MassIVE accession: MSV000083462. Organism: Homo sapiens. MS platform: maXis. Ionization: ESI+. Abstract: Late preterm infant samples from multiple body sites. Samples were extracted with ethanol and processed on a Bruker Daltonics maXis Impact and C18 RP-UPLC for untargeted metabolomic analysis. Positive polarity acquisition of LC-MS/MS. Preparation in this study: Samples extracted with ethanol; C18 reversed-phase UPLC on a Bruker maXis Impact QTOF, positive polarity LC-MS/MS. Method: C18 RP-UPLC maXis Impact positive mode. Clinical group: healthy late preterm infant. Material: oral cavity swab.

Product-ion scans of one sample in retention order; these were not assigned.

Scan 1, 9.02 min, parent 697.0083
99.083=30
115.077=37
117.091=91
157.106=35
157.126=33
175.137=28
186.128=20
215.151=25
233.185=19
291.215=18
313.206=39
331.207=42
337.105=19
338.113=18
371.248=26
389.252=58
447.296=87
448.304=20
505.339=71
506.355=19
561.389=18
563.386=60
621.422=38
679.465=57
681.472=18
693.461=100
694.473=70
695.471=65

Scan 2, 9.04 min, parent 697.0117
99.082=12
108.089=11
115.078=22
117.093=58
157.105=22
157.124=16
175.136=34
186.129=22
313.203=14
331.212=15
337.108=30
371.244=15
389.253=64
390.255=16
447.301=33
448.305=13
505.339=42
563.385=20
621.428=39
679.463=20
693.462=100
694.466=53
695.474=17

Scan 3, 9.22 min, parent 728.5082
81.032=1
87.045=1
99.081=1
115.078=1
117.093=3
157.108=1
175.135=2
186.128=2
215.149=1
233.176=1
273.191=1
291.220=1
313.205=1
331.211=1
337.111=2
371.248=1
389.257=3
445.285=1
447.296=2
448.298=1
505.339=3
506.347=1
563.381=2
564.384=1
621.425=1
679.464=2
724.977=1
725.420=1
725.503=11
725.843=10
725.973=1
726.175=9
726.436=1
726.510=6
726.846=1
728.507=100

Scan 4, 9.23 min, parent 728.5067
99.082=1
115.077=1
117.092=3
157.107=1
175.134=2
186.128=2
215.147=1
233.176=1
244.170=1
255.153=1
273.184=1
291.216=1
313.203=1
331.212=2
337.107=3
338.110=1
365.141=1
371.242=1
389.260=2
447.297=4
448.292=1
487.328=1
503.329=1
505.342=3
563.381=2
564.383=1
621.423=2
679.472=1
680.466=1
725.508=10
725.843=11
726.175=9
726.505=4
726.846=1
728.507=100

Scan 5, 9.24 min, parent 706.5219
87.044=14
99.080=8
101.097=4
108.087=19
115.078=21
117.092=27
137.110=12
157.124=13
175.135=20
184.076=16
233.178=12
291.226=4
337.107=11
365.141=100
366.145=16
367.147=6
703.536=4

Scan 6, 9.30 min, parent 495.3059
85.104=2
495.307=100

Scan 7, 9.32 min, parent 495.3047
494.481=3
494.573=100
495.305=38
495.576=34

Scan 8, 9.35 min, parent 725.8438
81.032=4
87.048=4
115.078=5
117.092=9
157.123=3
175.135=7
233.177=3
273.191=5
313.205=4
322.217=4
337.114=10
351.231=4
351.731=3
362.284=4
380.251=8
389.257=7
400.266=3
409.273=5
438.292=9
447.297=9
467.310=6
496.339=6
505.341=4
563.386=6
612.423=4
621.417=5
667.331=4
679.465=5
723.403=11
725.842=100

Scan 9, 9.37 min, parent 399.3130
115.966=10
117.961=5
399.313=100

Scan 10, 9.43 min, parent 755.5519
81.031=16
99.082=34
115.078=33
117.092=100
157.104=29
157.125=28
175.135=47
186.126=38
215.151=18
215.168=22
233.177=40
244.169=19
273.190=14
313.205=28
331.212=39
337.112=31
338.111=14
371.247=26
389.254=88
390.259=24
445.280=14
447.298=86
448.292=19
505.339=79
506.344=26
507.340=18
561.365=19
563.385=57
564.387=26
621.428=47
622.421=17
679.469=78
680.468=19
737.513=42
738.506=26

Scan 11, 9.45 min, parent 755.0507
87.046=12
99.082=25
115.078=44
117.092=87
157.107=39
157.127=27
175.135=61
186.127=45
215.149=26
233.177=43
244.165=14
255.163=13
313.212=13
331.213=21
337.107=36
371.248=20
387.243=21
389.255=100
390.257=14
429.283=17
445.286=17
447.296=76
448.297=32
487.320=11
504.331=14
505.338=80
506.345=22
563.381=67
564.385=28
621.425=78
622.422=20
679.466=43
680.471=14
737.506=35
738.510=20
739.523=12

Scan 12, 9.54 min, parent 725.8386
87.045=8
117.092=7
175.136=7
337.111=6
351.226=5
380.246=5
389.256=6
409.273=6
438.293=6
447.295=5
467.313=10
467.815=8
525.354=6
563.375=5
583.397=4
621.420=5
679.455=6
680.468=5
725.839=100

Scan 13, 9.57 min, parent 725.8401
115.075=9
117.091=6
186.127=4
233.176=7
331.219=5
337.112=10
380.248=4
438.293=4
447.297=7
496.336=5
621.424=5
679.472=8
723.471=4
725.841=100

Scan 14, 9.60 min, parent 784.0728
87.043=14
99.081=23
115.078=28
117.092=94
137.107=13
157.105=19
157.123=34
175.137=87
184.076=34
186.127=50
215.146=21
231.161=13
233.176=33
234.181=14
273.188=12
291.217=18
313.199=13
331.213=26
337.111=27
389.256=65
445.286=13
447.295=96
448.300=22
503.321=14
505.342=100
506.344=14
563.379=71
564.380=26
621.420=80
622.431=28
679.466=53
680.461=25
725.502=20
725.838=17
737.505=40
738.514=21

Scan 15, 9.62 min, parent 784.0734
115.076=28
117.093=69
157.105=39
157.123=27
175.135=49
184.075=32
186.125=39
215.148=23
233.176=37
244.169=17
291.221=16
313.199=19
331.211=22
337.108=29
371.248=15
389.253=52
390.253=11
445.281=22
447.296=100
448.302=19
488.329=11
503.314=11
505.338=69
506.345=26
561.372=12
563.380=75
564.387=25
621.426=54
622.427=29
623.438=15
677.455=12
679.467=45
680.466=27
725.841=14
737.502=41
738.507=14

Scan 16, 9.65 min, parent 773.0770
81.032=12
87.045=18
99.082=22
108.086=12
115.076=60
117.093=100
157.105=26
157.125=48
175.136=64
186.126=26
231.160=13
233.178=51
291.217=16
313.202=24
331.217=20
337.107=12
387.238=21
389.253=69
429.284=15
445.280=21
447.297=65
448.301=17
503.329=14
505.337=92
506.342=21
561.364=16
563.382=72
564.381=21
619.406=18
621.424=54
622.431=16
677.441=14
679.466=47
737.508=42
738.515=19
771.514=16

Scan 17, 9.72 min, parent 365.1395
243.103=12
365.139=100

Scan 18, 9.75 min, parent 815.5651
117.094=4
157.103=2
157.124=3
175.134=7
186.127=5
313.199=3
331.212=2
337.110=9
338.118=2
371.243=2
389.260=2
447.299=3
505.345=6
563.382=5
564.386=4
621.422=4
679.470=4
737.510=5
815.570=100

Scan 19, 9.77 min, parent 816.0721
99.084=1
117.091=6
157.104=1
175.136=2
186.125=2
233.179=2
244.171=2
313.193=1
331.210=2
337.110=4
338.111=2
365.142=2
371.245=1
389.252=4
445.274=1
447.297=3
448.297=1
505.341=3
506.329=1
563.381=3
564.384=2
621.426=3
622.423=2
679.469=3
680.471=2
737.501=3
738.522=2
796.549=1
813.576=1
814.562=4
816.070=100

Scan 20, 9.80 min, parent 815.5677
99.081=1
117.092=4
157.104=2
157.124=2
175.135=3
186.127=1
215.145=1
233.178=3
244.172=1
291.219=1
313.200=1
331.212=1
337.109=3
371.245=1
389.255=4
390.267=1
429.285=1
445.280=1
447.296=5
448.298=1
503.320=1
505.336=4
506.334=1
561.367=1
563.380=4
564.385=2
621.425=3
622.430=1
679.401=1
679.465=3
680.465=1
737.510=3
738.511=1
795.552=2
813.587=1
815.570=100

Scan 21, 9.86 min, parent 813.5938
99.081=38
115.076=23
117.091=100
157.105=33
157.123=24
175.133=39
185.117=18
186.125=51
215.146=34
233.174=51
313.204=18
331.211=24
337.107=63
365.141=17
371.240=40
387.235=19
389.256=71
390.260=18
429.289=17
445.277=20
447.297=93
448.298=37
503.322=24
505.337=81
506.342=34
563.378=91
564.386=21
619.404=21
621.420=69
622.426=24
679.472=66
680.472=34
737.524=51
738.511=28
795.551=31
796.554=22

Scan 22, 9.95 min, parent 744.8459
117.093=10
157.102=4
157.126=5
175.133=7
186.127=4
233.175=6
337.102=6
380.245=10
389.249=7
409.270=10
438.292=11
447.291=5
448.297=5
467.812=4
496.332=7
496.838=6
505.334=4
525.353=5
554.379=4
563.382=4
621.423=10
622.430=4
641.445=6
679.466=5
737.504=8
744.854=100

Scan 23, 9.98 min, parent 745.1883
87.044=3
117.094=5
186.127=6
203.093=2
232.117=3
233.179=2
337.105=3
338.116=3
351.231=3
371.242=3
380.252=3
389.258=3
409.272=4
409.768=4
438.294=4
447.300=4
448.308=2
467.313=7
467.816=5
496.834=2
505.338=4
525.355=4
563.390=3
612.425=2
621.432=3
622.437=2
679.474=4
737.508=3
745.185=100

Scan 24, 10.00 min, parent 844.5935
87.043=1
115.077=1
117.093=4
157.104=2
157.123=2
175.134=2
186.127=4
215.145=1
233.178=2
235.165=1
244.165=1
273.193=1
313.197=1
331.223=1
337.112=4
338.113=1
371.250=1
389.251=3
429.282=1
447.297=6
448.302=1
505.336=5
506.338=3
507.337=1
561.367=1
563.383=4
564.378=1
621.421=5
622.438=1
679.467=3
680.474=1
737.508=5
738.512=2
795.556=2
796.555=1
844.590=100

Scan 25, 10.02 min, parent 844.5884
99.081=2
115.076=1
117.091=4
157.106=3
157.125=2
175.132=2
177.122=1
186.127=3
215.148=3
233.181=1
235.164=1
244.165=2
302.202=1
313.201=1
331.220=2
337.106=3
338.107=1
389.252=5
445.287=1
447.297=4
448.295=1
505.336=5
506.342=2
561.362=2
563.379=6
564.387=1
621.421=5
622.420=2
679.465=3
680.476=2
737.510=3
738.497=1
795.549=3
796.554=2
844.589=100

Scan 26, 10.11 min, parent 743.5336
117.092=55
157.106=57
175.133=67
186.123=59
206.143=31
215.150=37
233.179=68
337.107=59
380.248=57
380.749=37
389.253=45
409.268=84
438.293=94
438.793=40
439.293=37
447.300=61
467.308=100
467.822=29
496.337=73
524.331=32
525.356=54
525.858=65
554.389=61
554.880=41
563.385=52
612.421=32
621.424=96
679.466=53
680.465=42
737.514=80

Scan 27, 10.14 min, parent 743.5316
87.048=25
99.081=46
115.075=28
117.093=69
157.124=39
186.126=50
313.203=25
331.210=40
337.104=52
342.733=25
351.227=28
351.724=24
371.246=27
380.249=53
389.260=33
409.271=58
409.765=25
438.294=100
438.791=34
439.294=32
447.295=73
448.295=40
467.316=54
467.812=41
496.338=38
496.831=62
505.340=48
525.362=57
525.858=31
554.377=40
554.891=30
563.379=65
621.420=51
664.045=31
679.465=56
737.512=57

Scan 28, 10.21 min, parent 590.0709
115.078=3
155.079=2
174.073=4
203.096=4
207.018=2
209.035=2
232.116=5
249.061=2
261.139=2
331.213=2
337.107=3
347.139=2
365.148=3
380.247=2
447.296=3
505.331=2
506.346=2
525.360=2
563.376=4
587.539=2
590.071=100

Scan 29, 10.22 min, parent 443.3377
315.103=4
389.176=6
441.316=4
443.337=100

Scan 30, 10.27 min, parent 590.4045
117.090=3
175.074=2
204.090=2
232.116=2
234.113=2
249.062=3
251.061=2
313.195=2
331.211=2
363.136=2
365.140=2
371.248=2
389.257=4
447.299=6
505.337=6
539.277=2
563.378=4
564.384=2
590.405=100

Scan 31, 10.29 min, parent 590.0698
154.060=2
174.074=7
183.080=2
203.093=3
232.117=2
262.136=2
337.110=2
351.230=5
365.133=2
389.255=3
409.275=2
438.288=2
447.292=4
505.339=4
539.278=2
563.381=4
587.546=2
590.070=100

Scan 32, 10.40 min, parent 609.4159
117.093=3
174.077=2
175.073=2
186.127=2
209.035=2
233.118=2
249.067=2
313.200=2
328.685=2
331.206=2
351.227=2
371.244=2
380.250=2
389.257=2
409.274=3
447.292=7
505.333=4
609.418=100

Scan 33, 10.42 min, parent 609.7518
99.080=2
115.076=1
117.091=2
174.075=5
175.071=1
175.134=2
203.092=4
204.096=1
232.112=2
249.068=3
262.137=1
313.203=2
331.212=2
365.145=2
371.248=2
380.248=2
380.753=1
389.252=3
409.272=2
438.301=1
447.294=5
448.297=2
467.307=2
496.335=3
505.333=4
539.274=1
561.365=2
563.377=3
597.327=2
609.751=100

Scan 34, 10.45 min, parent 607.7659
99.081=22
117.092=45
155.079=41
157.123=29
174.072=55
175.075=24
175.134=53
186.127=31
203.095=51
232.112=25
313.698=24
331.213=44
342.221=32
380.248=54
380.753=29
389.252=80
408.270=26
409.271=39
438.294=53
447.298=100
448.293=23
467.312=26
467.819=27
496.332=32
505.332=35
525.354=26
563.381=58

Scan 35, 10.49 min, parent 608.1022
99.081=43
117.091=79
155.082=41
157.124=33
174.074=89
175.072=60
175.136=35
186.126=42
203.094=38
232.117=81
249.065=66
251.058=32
261.136=44
307.109=34
313.206=42
351.229=35
365.139=31
380.247=63
380.752=34
389.256=85
409.269=71
429.284=34
438.299=44
438.793=42
447.293=72
467.316=34
496.331=39
505.335=100
563.381=82
564.388=50

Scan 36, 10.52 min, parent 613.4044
99.081=5
174.074=4
203.093=5
232.113=5
249.065=7
251.065=5
307.100=5
365.151=6
447.293=4
563.379=5
609.753=39
610.088=100
610.209=4
610.420=52
610.760=16
611.082=5

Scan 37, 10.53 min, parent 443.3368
179.069=5
315.100=6
389.173=4
443.337=100

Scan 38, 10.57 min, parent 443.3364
179.071=7
259.033=5
315.102=8
441.321=5
443.336=100

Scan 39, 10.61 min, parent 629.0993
115.074=3
117.091=3
154.056=3
166.129=2
174.077=2
175.073=2
175.135=4
203.095=2
207.020=2
233.177=2
247.045=3
249.069=3
286.884=3
342.721=3
371.239=4
380.245=3
389.254=3
409.267=3
409.772=3
438.288=4
447.298=4
467.311=3
505.341=5
506.342=2
563.388=7
621.423=5
629.100=100

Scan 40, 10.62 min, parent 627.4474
115.076=6
117.090=8
157.107=4
175.133=5
203.097=6
232.117=5
313.203=7
351.225=5
380.251=7
389.255=9
409.269=11
438.300=4
445.279=5
447.297=10
467.315=11
487.337=4
496.341=5
505.339=10
542.017=10
560.030=5
563.380=6
583.905=5
621.422=8
622.418=4
623.027=8
624.037=100
625.041=14
